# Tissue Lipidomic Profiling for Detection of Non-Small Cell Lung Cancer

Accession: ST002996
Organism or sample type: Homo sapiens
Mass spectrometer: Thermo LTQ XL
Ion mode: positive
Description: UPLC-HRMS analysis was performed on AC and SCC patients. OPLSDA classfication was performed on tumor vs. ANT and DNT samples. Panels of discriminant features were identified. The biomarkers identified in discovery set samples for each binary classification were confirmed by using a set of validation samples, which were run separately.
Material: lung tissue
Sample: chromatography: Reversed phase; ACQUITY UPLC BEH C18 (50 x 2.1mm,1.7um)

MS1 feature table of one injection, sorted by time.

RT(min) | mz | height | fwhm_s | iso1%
5.34 | 130.1575 | 2.4e6 | 8 | -
5.40 | 772.5148 | 4.2e6 | 16 | -
5.40 | 771.5066 | 3.0e6 | 7 | -
5.45 | 840.5630 | 4.3e6 | 17 | -
5.45 | 385.2683 | 4.0e6 | 19 | -
5.49 | 848.6054 | 4.8e6 | 11 | 57
5.51 | 841.5652 | 3.4e6 | 15 | -
5.56 | 714.4977 | 4.2e6 | 31 | -
5.56 | 810.5161 | 4.1e6 | 35 | -
5.58 | 339.3403 | 4.9e6 | 8 | -
5.64 | 750.5536 | 4.5e6 | 5 | -
5.67 | 725.5463 | 3.0e6 | 7 | -
5.73 | 175.8883 | 3.6e6 | 15 | -
5.78 | 159.0392 | 3.8e6 | 27 | -
5.80 | 185.0545 | 4.0e6 | 20 | -
5.90 | 536.4953 | 5.1e6 | 14 | -
5.92 | 102.0900 | 3.7e6 | 9 | -
5.93 | 195.6363 | 2.1e6 | 9 | -
5.96 | 749.5196 | 5.1e6 | 26 | -
6.03 | 540.5268 | 4.0e6 | 7 | -
6.07 | 337.2681 | 4.7e6 | 28 | -
6.12 | 185.0542 | 5.0e6 | 8 | -
6.22 | 189.6363 | 3.5e6 | 27 | -
6.35 | 159.0391 | 3.1e6 | 15 | -
6.38 | 629.5324 | 4.5e6 | 46 | -
6.43 | 723.5059 | 4.5e6 | 37 | -
6.47 | 724.5111 | 3.4e6 | 10 | -
6.61 | 524.4961 | 3.5e6 | 16 | -
6.66 | 103.1105 | 3.8e6 | 92 | -
6.70 | 723.5521 | 2.8e6 | 15 | -
6.72 | 313.2687 | 2.1e6 | 11 | -
6.86 | 575.4943 | 3.2e6 | 36 | -
6.89 | 819.5967 | 4.3e6 | 16 | -
6.89 | 863.5514 | 3.7e6 | 18 | -
6.98 | 102.0902 | 4.5e6 | 32 | -
7.08 | 839.5488 | 4.0e6 | 22 | -
7.17 | 756.5408 | 3.8e6 | 11 | -
7.19 | 806.5561 | 3.4e6 | 8 | -
7.19 | 773.6062 | 2.7e6 | 10 | -
7.26 | 719.5941 | 5.0e6 | 9 | -
